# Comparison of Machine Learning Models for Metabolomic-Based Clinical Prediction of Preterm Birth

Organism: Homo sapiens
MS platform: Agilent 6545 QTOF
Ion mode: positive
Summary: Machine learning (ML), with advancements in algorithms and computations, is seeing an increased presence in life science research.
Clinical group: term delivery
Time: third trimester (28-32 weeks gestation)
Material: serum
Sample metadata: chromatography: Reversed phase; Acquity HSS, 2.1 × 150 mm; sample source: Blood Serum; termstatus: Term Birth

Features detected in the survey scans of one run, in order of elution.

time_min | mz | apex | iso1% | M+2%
9.57 | 504.305 | 7.6e2 | - | -
9.57 | 209.153 | 6.1e2 | - | -
9.57 | 644.401 | 9.8e2 | - | -
9.57 | 568.337 | 9.1e2 | 39 | -
9.58 | 260.638 | 6.8e2 | 47 | -
9.59 | 373.197 | 2.9e3 | 20 | -
9.59 | 622.388 | 1.6e3 | 66 | -
9.59 | 566.320 | 1.5e3 | 29 | -
9.59 | 291.646 | 1.3e3 | 32 | -
9.60 | 458.811 | 1.6e3 | 55 | -
9.60 | 201.976 | 5.9e2 | - | -
9.60 | 333.203 | 5.7e2 | - | -
9.61 | 347.160 | 1.1e3 | - | -
9.61 | 450.297 | 7.5e2 | 56 | -
9.62 | 168.578 | 9.6e2 | - | -
9.62 | 333.166 | 7.3e2 | - | -
9.62 | 189.090 | 6.3e2 | - | -
9.62 | 347.181 | 1.3e3 | - | -
9.62 | 250.179 | 6.3e2 | - | -
9.63 | 481.276 | 1.2e3 | 25 | -
9.63 | 285.101 | 7.4e2 | - | -
9.63 | 335.217 | 1.8e3 | 19 | -
9.63 | 313.096 | 1.4e3 | - | -
9.63 | 245.153 | 8.0e2 | - | -
9.63 | 547.283 | 7.5e2 | - | -
9.63 | 899.588 | 6.0e2 | 41 | -
9.63 | 563.358 | 5.7e2 | - | -
9.64 | 311.125 | 1.2e3 | - | -
9.64 | 252.127 | 6.7e2 | - | -
9.64 | 258.623 | 1.6e3 | 46 | -
9.64 | 439.235 | 9.5e2 | - | -
9.64 | 548.275 | 8.8e2 | - | -
9.64 | 367.208 | 7.7e2 | - | -
9.64 | 448.288 | 7.0e2 | - | -
9.64 | 361.233 | 6.4e2 | - | -
9.65 | 500.273 | 2.2e3 | 27 | -
9.65 | 600.877 | 1.4e3 | 43 | -
9.65 | 436.798 | 1.3e3 | - | -
9.66 | 597.897 | 7.9e2 | 70 | -
9.67 | 270.623 | 8.8e2 | - | -
9.67 | 428.285 | 7.6e2 | - | -
9.67 | 600.375 | 2.2e3 | 26 | -
9.67 | 524.273 | 1.2e3 | - | -
9.67 | 572.435 | 7.0e2 | - | -
9.68 | 437.299 | 7.7e2 | - | -
9.68 | 856.566 | 5.8e2 | - | -
9.68 | 411.197 | 1.3e3 | - | -
9.68 | 271.168 | 8.2e2 | - | -
9.68 | 576.386 | 6.3e2 | - | -
9.69 | 294.205 | 3.6e3 | 15 | -
9.69 | 527.309 | 6.5e2 | - | -
9.69 | 303.646 | 1.2e3 | 32 | -
9.70 | 578.363 | 2.7e3 | 57 | -
9.70 | 853.529 | 1.1e3 | 44 | -
9.70 | 627.297 | 3.3e3 | 26 | -
9.70 | 281.643 | 6.5e2 | - | -
9.71 | 610.307 | 4.1e3 | 25 | -
9.71 | 288.633 | 4.0e3 | - | -
9.71 | 289.631 | 1.8e3 | 34 | -
9.71 | 621.280 | 1.1e3 | - | -
9.71 | 271.658 | 7.9e2 | - | -
9.72 | 604.290 | 1.7e3 | 30 | -
9.72 | 550.301 | 9.3e2 | 59 | -
9.72 | 575.884 | 9.0e2 | - | -
9.72 | 844.474 | 7.7e2 | 101 | -
9.72 | 651.426 | 6.6e2 | - | -
9.72 | 801.986 | 3.5e3 | 86 | -
9.72 | 548.298 | 1.8e3 | 60 | -
9.72 | 798.978 | 1.4e3 | 103 | -
9.72 | 547.296 | 1.2e3 | 45 | -
9.72 | 558.292 | 1.1e3 | 34 | -
9.72 | 546.795 | 1.0e3 | 53 | 104
9.72 | 619.255 | 9.0e2 | - | -
9.72 | 563.311 | 7.9e2 | 62 | -
9.72 | 642.245 | 6.8e2 | - | -
9.73 | 287.632 | 2.2e3 | 23 | -
9.73 | 287.129 | 1.9e3 | 28 | -
9.73 | 289.134 | 1.5e3 | - | -
9.73 | 855.562 | 1.3e3 | - | -
9.73 | 607.400 | 1.2e3 | - | -
9.73 | 560.296 | 5.9e2 | 55 | -
9.73 | 813.985 | 1.0e3 | 81 | -
9.73 | 559.294 | 7.4e2 | 61 | -
9.73 | 223.132 | 6.3e2 | - | -
9.74 | 563.374 | 1.8e3 | 36 | -
9.74 | 305.135 | 1.0e3 | - | -
9.74 | 265.142 | 9.2e2 | - | -
9.74 | 567.370 | 6.9e2 | 50 | -
9.74 | 325.670 | 6.1e2 | - | -
9.74 | 551.311 | 2.2e3 | 58 | -
9.74 | 972.575 | 1.3e3 | 48 | -
9.75 | 291.646 | 4.2e3 | 32 | -
9.75 | 414.785 | 9.1e2 | - | -
9.75 | 514.393 | 6.0e2 | - | -
9.75 | 519.348 | 3.0e3 | - | -
9.75 | 300.633 | 7.6e2 | - | -
9.76 | 475.322 | 4.3e3 | 28 | -
9.76 | 811.537 | 2.6e3 | 35 | -
9.76 | 579.365 | 6.0e2 | - | -
9.76 | 470.367 | 8.1e2 | - | -
9.76 | 426.341 | 7.2e2 | - | -
9.78 | 379.171 | 6.0e2 | - | -
9.78 | 219.195 | 2.7e3 | 13 | -
9.78 | 140.068 | 2.1e3 | - | -
9.78 | 264.252 | 8.5e2 | - | -
9.79 | 236.221 | 1.3e3 | - | -
9.79 | 389.228 | 9.5e2 | - | -
9.79 | 314.340 | 8.6e2 | - | -
9.80 | 553.871 | 1.2e3 | 67 | -
9.80 | 495.255 | 6.4e2 | - | -
9.80 | 325.176 | 5.9e2 | - | -
9.81 | 556.349 | 3.7e3 | 61 | -
9.81 | 363.176 | 1.6e3 | 25 | -
9.81 | 149.023 | 1.0e3 | - | -
9.81 | 695.435 | 6.0e2 | 91 | -
9.81 | 454.290 | 8.6e2 | 40 | -
9.82 | 534.364 | 1.6e3 | - | -
9.83 | 347.161 | 1.1e3 | - | -
9.83 | 534.838 | 3.0e3 | - | -
9.83 | 202.590 | 1.6e3 | 29 | -
9.83 | 768.514 | 1.2e3 | - | -
9.83 | 307.187 | 9.4e2 | - | -
9.83 | 179.588 | 6.5e2 | - | -
9.84 | 437.192 | 1.8e3 | 27 | -
9.84 | 391.163 | 1.6e3 | 19 | -
9.84 | 372.346 | 1.2e3 | 29 | -
9.84 | 411.197 | 7.5e2 | - | -
9.85 | 531.858 | 1.5e3 | - | -
9.85 | 223.103 | 6.1e2 | - | -
9.85 | 315.230 | 5.8e2 | - | -
9.85 | 379.208 | 1.8e3 | 20 | -
9.85 | 311.197 | 1.6e3 | - | -
9.86 | 767.511 | 3.4e3 | - | -
9.86 | 471.287 | 7.1e2 | 72 | -
9.86 | 395.250 | 4.0e3 | 42 | -
9.86 | 532.360 | 9.7e2 | 39 | -
9.88 | 535.339 | 9.9e2 | - | -
9.90 | 271.187 | 2.7e3 | 17 | -
9.90 | 673.924 | 6.8e2 | 44 | -
9.90 | 456.612 | 6.3e2 | - | -
9.90 | 251.126 | 5.8e2 | - | -
9.90 | 434.224 | 1.7e3 | 25 | -
9.90 | 381.223 | 8.6e2 | - | -
9.90 | 297.145 | 7.0e2 | - | -
9.91 | 333.166 | 9.6e2 | - | -
9.91 | 501.332 | 8.6e2 | - | -
9.91 | 512.825 | 3.1e3 | 34 | -
9.91 | 673.422 | 1.0e3 | 29 | -
9.92 | 509.845 | 2.0e3 | 51 | -
9.93 | 648.932 | 6.3e2 | 68 | -
9.94 | 373.236 | 1.4e3 | 30 | -
9.94 | 501.835 | 5.9e2 | - | -
9.94 | 724.488 | 1.8e3 | 22 | -
9.94 | 315.194 | 1.2e3 | - | -
9.95 | 441.936 | 6.0e2 | 68 | -
9.96 | 651.409 | 1.7e3 | 69 | -
9.96 | 101.949 | 1.1e3 | - | -
9.96 | 421.745 | 6.1e2 | - | -
9.96 | 249.182 | 1.3e3 | - | -
9.96 | 310.156 | 9.4e2 | - | -
9.96 | 718.529 | 7.1e2 | - | -
9.96 | 332.221 | 7.0e2 | - | -
9.97 | 489.338 | 3.2e3 | 36 | -
9.97 | 546.354 | 1.5e3 | 32 | -
9.97 | 299.161 | 1.4e3 | 20 | -
9.97 | 237.111 | 7.0e2 | - | -
9.97 | 185.588 | 1.7e3 | 21 | -
9.97 | 209.117 | 9.9e2 | - | -
9.97 | 215.106 | 9.8e2 | - | -
9.97 | 206.101 | 9.4e2 | - | -
9.97 | 269.137 | 7.7e2 | - | -
9.97 | 393.157 | 7.6e2 | - | -
9.98 | 161.096 | 1.1e3 | - | -
9.98 | 194.593 | 9.2e2 | 29 | -
9.99 | 490.812 | 3.6e3 | - | -
9.99 | 321.166 | 9.6e2 | - | -
9.99 | 395.202 | 7.0e2 | - | -
10.00 | 629.396 | 2.5e3 | 63 | -
10.00 | 487.832 | 2.3e3 | 19 | -
10.00 | 570.355 | 6.7e2 | 38 | -
10.01 | 437.210 | 6.1e2 | - | -
10.02 | 142.976 | 1.0e3 | - | -
10.03 | 331.187 | 3.0e3 | 18 | -
10.03 | 476.273 | 2.3e3 | 21 | -
10.03 | 539.318 | 2.3e3 | - | -
10.03 | 479.319 | 8.7e2 | 60 | -
10.03 | 626.918 | 8.0e2 | 73 | -
10.04 | 246.623 | 1.6e3 | 20 | -
10.04 | 269.208 | 1.6e3 | - | -
10.04 | 495.294 | 6.1e2 | - | -
10.04 | 84.959 | 1.1e3 | - | -
10.05 | 257.151 | 6.0e2 | - | -
10.05 | 607.885 | 2.1e3 | - | -
10.05 | 519.985 | 6.8e2 | - | -
10.05 | 235.167 | 6.3e2 | - | -
10.06 | 604.905 | 1.2e3 | - | -
10.06 | 327.192 | 8.8e2 | - | -
10.06 | 674.503 | 7.1e2 | - | -
10.06 | 349.161 | 6.7e2 | - | -
10.06 | 329.207 | 2.9e3 | 22 | -
10.06 | 443.182 | 7.4e2 | - | -
10.06 | 429.141 | 7.0e2 | - | -
10.07 | 279.194 | 1.2e3 | - | -
10.07 | 488.334 | 1.1e3 | - | -
10.07 | 201.976 | 8.5e2 | - | -
10.07 | 457.306 | 9.7e2 | 55 | -
10.07 | 505.310 | 6.9e2 | - | -
10.07 | 107.966 | 6.1e2 | - | -
10.07 | 361.161 | 5.7e2 | - | -
10.08 | 313.233 | 8.1e2 | - | -
10.08 | 605.407 | 7.0e2 | - | -
10.09 | 607.383 | 3.3e3 | 26 | -
10.09 | 465.819 | 2.1e3 | 45 | -
10.09 | 202.590 | 6.7e2 | - | -
10.10 | 389.228 | 8.1e2 | - | -
10.10 | 140.068 | 2.4e3 | - | -
10.10 | 343.223 | 2.0e3 | 21 | -
10.11 | 297.145 | 2.5e3 | - | -
10.11 | 524.299 | 1.0e3 | 68 | -
10.11 | 913.604 | 9.9e2 | - | -
10.11 | 349.058 | 7.3e2 | - | -
10.12 | 104.106 | 3.3e3 | - | -
10.12 | 586.307 | 2.2e3 | 30 | -
10.12 | 580.290 | 1.5e3 | 28 | -
10.12 | 296.145 | 1.3e3 | 22 | -
10.12 | 298.144 | 1.2e3 | - | -
10.12 | 962.592 | 9.7e2 | 53 | -
10.12 | 618.245 | 8.2e2 | 37 | -
10.12 | 313.669 | 6.8e2 | - | -
10.12 | 515.312 | 4.5e3 | 53 | -
10.12 | 603.297 | 2.3e3 | 23 | -
10.12 | 991.669 | 1.8e3 | 48 | -
10.12 | 765.986 | 1.1e3 | 81 | -
10.12 | 597.280 | 9.3e2 | - | -
10.12 | 595.255 | 6.2e2 | - | -
10.13 | 295.643 | 9.3e2 | - | -
10.13 | 540.318 | 9.9e2 | 51 | -
10.13 | 276.633 | 9.1e2 | 47 | -
10.14 | 307.166 | 6.4e2 | - | -
10.14 | 574.379 | 6.3e2 | - | -
10.15 | 298.176 | 1.6e3 | - | -
10.15 | 98.984 | 3.1e3 | - | -
10.15 | 312.229 | 2.8e3 | - | -
10.16 | 445.311 | 1.1e3 | - | -
10.16 | 292.654 | 2.0e3 | 32 | -
10.16 | 297.646 | 9.2e2 | - | -
10.17 | 332.257 | 6.1e2 | - | -
10.17 | 585.370 | 3.7e3 | - | -
10.18 | 490.634 | 6.3e2 | 78 | -
10.18 | 582.892 | 1.3e3 | 62 | -
10.18 | 345.166 | 7.5e2 | - | -
10.19 | 585.872 | 2.2e3 | - | -
10.20 | 869.578 | 1.4e3 | - | -
10.20 | 702.443 | 9.0e2 | - | -
10.21 | 586.373 | 9.6e2 | - | -
10.21 | 552.365 | 7.6e2 | - | -
10.22 | 349.161 | 1.9e3 | 17 | -
10.22 | 367.302 | 9.6e2 | - | -
10.22 | 447.286 | 9.2e2 | - | -
10.22 | 443.806 | 1.8e3 | - | -
10.22 | 475.959 | 8.4e2 | 86 | -
10.22 | 435.293 | 7.4e2 | - | -
10.22 | 870.581 | 6.7e2 | - | -
10.22 | 702.945 | 6.4e2 | - | -
10.24 | 321.240 | 1.7e3 | 23 | -
10.24 | 319.223 | 1.5e3 | - | -
10.24 | 280.654 | 1.3e3 | - | -
10.24 | 444.307 | 9.5e2 | - | -
10.25 | 563.859 | 3.0e3 | 12 | -
10.25 | 560.879 | 1.7e3 | 58 | -
10.25 | 544.336 | 1.6e3 | 29 | -
10.27 | 140.951 | 7.3e2 | - | -
10.27 | 677.952 | 5.9e2 | - | -
10.28 | 319.187 | 7.3e2 | - | -
10.28 | 243.135 | 1.1e3 | - | -
10.30 | 322.200 | 7.7e2 | - | -
10.30 | 214.216 | 5.9e2 | - | -
10.30 | 825.553 | 2.1e3 | 39 | -
10.30 | 204.138 | 1.5e3 | - | -
10.30 | 293.207 | 1.1e3 | - | -
10.30 | 281.210 | 8.2e2 | - | -
10.30 | 431.314 | 6.2e2 | - | -
10.30 | 371.179 | 6.0e2 | - | -
10.30 | 325.141 | 6.0e2 | - | -
10.30 | 511.286 | 5.8e2 | - | -
10.31 | 680.431 | 1.5e3 | 57 | -
10.31 | 421.792 | 1.3e3 | 44 | -
10.31 | 203.599 | 1.2e3 | - | -
10.33 | 665.441 | 8.7e2 | 35 | -
10.33 | 461.283 | 8.2e2 | - | -
10.34 | 530.353 | 8.2e2 | 61 | -
10.34 | 480.307 | 3.0e3 | 22 | -
10.34 | 538.866 | 2.1e3 | 52 | -
10.34 | 502.289 | 8.1e2 | - | -
10.34 | 259.631 | 7.6e2 | - | -
10.36 | 621.416 | 1.5e3 | 35 | -
10.36 | 178.088 | 1.3e3 | 26 | -
10.36 | 591.406 | 3.4e3 | 27 | -
10.36 | 658.417 | 2.0e3 | 60 | -
10.36 | 655.939 | 7.0e2 | 70 | -
10.37 | 438.296 | 1.8e3 | 25 | -
10.37 | 333.166 | 1.2e3 | - | -
10.37 | 578.394 | 6.3e2 | - | -
10.37 | 572.434 | 6.2e2 | - | -
10.37 | 460.276 | 6.9e2 | - | -
10.38 | 331.187 | 2.8e3 | 19 | -
10.38 | 194.593 | 2.3e3 | 23 | -
10.38 | 354.263 | 8.1e2 | - | -
10.38 | 399.174 | 6.6e2 | - | -
10.38 | 577.392 | 2.2e3 | - | -
10.39 | 367.244 | 8.0e2 | - | -
10.39 | 249.184 | 1.5e3 | - | -
10.40 | 533.364 | 4.1e3 | 22 | -
10.41 | 531.351 | 4.3e3 | 23 | -
10.41 | 402.258 | 2.9e3 | - | -
10.41 | 285.152 | 2.4e3 | 31 | -
10.41 | 548.378 | 2.0e3 | 29 | -
10.41 | 528.409 | 9.3e2 | - | -
10.41 | 569.298 | 9.3e2 | - | -
10.41 | 575.315 | 6.4e2 | - | -
10.41 | 576.409 | 2.2e3 | - | -
10.41 | 285.203 | 1.4e3 | - | -
10.41 | 513.340 | 1.3e3 | 29 | -
10.42 | 517.354 | 1.2e3 | - | -
10.42 | 263.197 | 1.1e3 | - | -
10.42 | 484.383 | 1.1e3 | - | -
10.42 | 365.134 | 9.7e2 | - | -
10.42 | 781.526 | 3.2e3 | 33 | -
10.42 | 402.759 | 1.2e3 | - | -
10.42 | 637.407 | 7.1e2 | - | -
10.43 | 317.208 | 8.8e2 | - | -
10.43 | 341.207 | 8.2e2 | - | -
10.43 | 290.639 | 7.9e2 | - | -
10.43 | 393.187 | 7.5e2 | - | -
10.44 | 247.226 | 1.0e3 | - | -
10.44 | 292.283 | 9.4e2 | - | -
10.44 | 440.356 | 9.1e2 | - | -
10.44 | 291.252 | 6.8e2 | - | -
10.44 | 336.309 | 1.4e3 | - | -
10.44 | 508.338 | 1.0e3 | - | -
10.44 | 451.228 | 6.5e2 | - | -
10.45 | 533.148 | 1.3e3 | 29 | -
10.45 | 104.106 | 1.2e3 | - | -
10.45 | 308.278 | 7.8e2 | - | -
10.45 | 354.299 | 7.5e2 | - | -
10.45 | 606.305 | 6.3e2 | - | -
10.46 | 331.223 | 2.9e3 | 21 | -
10.46 | 636.404 | 2.3e3 | - | -
10.46 | 516.853 | 2.3e3 | 19 | -
10.46 | 289.640 | 1.9e3 | 40 | -
10.46 | 140.068 | 1.1e3 | - | -
10.46 | 396.330 | 6.8e2 | - | -
10.46 | 524.657 | 6.1e2 | - | -
10.47 | 633.927 | 9.3e2 | 70 | -
10.48 | 636.906 | 1.8e3 | - | -
10.48 | 545.379 | 1.1e3 | 32 | -
10.48 | 327.249 | 1.1e3 | - | -
10.48 | 352.304 | 6.8e2 | - | -
10.48 | 502.325 | 6.0e2 | - | -
10.49 | 249.124 | 2.5e3 | 33 | -
10.49 | 161.096 | 1.7e3 | - | -
10.49 | 353.228 | 1.1e3 | - | -
10.49 | 480.343 | 2.4e3 | - | -
10.49 | 497.241 | 1.2e3 | 24 | -
10.49 | 503.257 | 1.0e3 | - | -
10.49 | 575.332 | 8.8e2 | 44 | -
10.49 | 203.106 | 8.1e2 | - | -
10.49 | 277.178 | 7.3e2 | - | -
10.49 | 509.982 | 5.9e2 | - | -
10.50 | 482.359 | 2.6e3 | - | -
10.50 | 315.134 | 1.5e3 | - | -
10.50 | 258.110 | 8.7e2 | - | -
10.50 | 441.282 | 8.3e2 | - | -
10.50 | 199.093 | 9.2e2 | 37 | -
10.52 | 260.657 | 6.0e2 | - | -
10.52 | 379.208 | 6.0e2 | - | -
10.52 | 614.391 | 3.5e3 | 60 | -
10.52 | 611.913 | 1.1e3 | - | -
10.54 | 494.840 | 2.2e3 | 18 | -
10.55 | 497.820 | 3.3e3 | - | -
10.55 | 547.380 | 1.7e3 | - | -
10.55 | 486.326 | 8.1e2 | - | -
10.56 | 495.341 | 1.2e3 | 34 | -
10.57 | 345.202 | 9.2e2 | - | -
10.57 | 737.500 | 3.5e3 | 35 | 8
10.57 | 380.245 | 9.7e2 | - | -
10.58 | 615.394 | 8.4e2 | - | -
10.58 | 612.415 | 8.3e2 | - | -
10.59 | 495.641 | 7.1e2 | 45 | -
10.60 | 341.207 | 7.2e2 | - | -
10.61 | 495.306 | 7.8e2 | - | -
10.62 | 590.401 | 9.9e2 | - | -
10.62 | 592.378 | 4.3e3 | - | -
10.62 | 69.994 | 3.6e3 | - | -
10.62 | 472.827 | 1.9e3 | 55 | -
10.62 | 493.312 | 6.3e2 | 51 | -
10.63 | 373.233 | 8.6e2 | - | -
10.63 | 449.285 | 6.1e2 | - | -
10.63 | 70.991 | 1.5e3 | - | -
10.63 | 317.207 | 1.3e3 | - | -
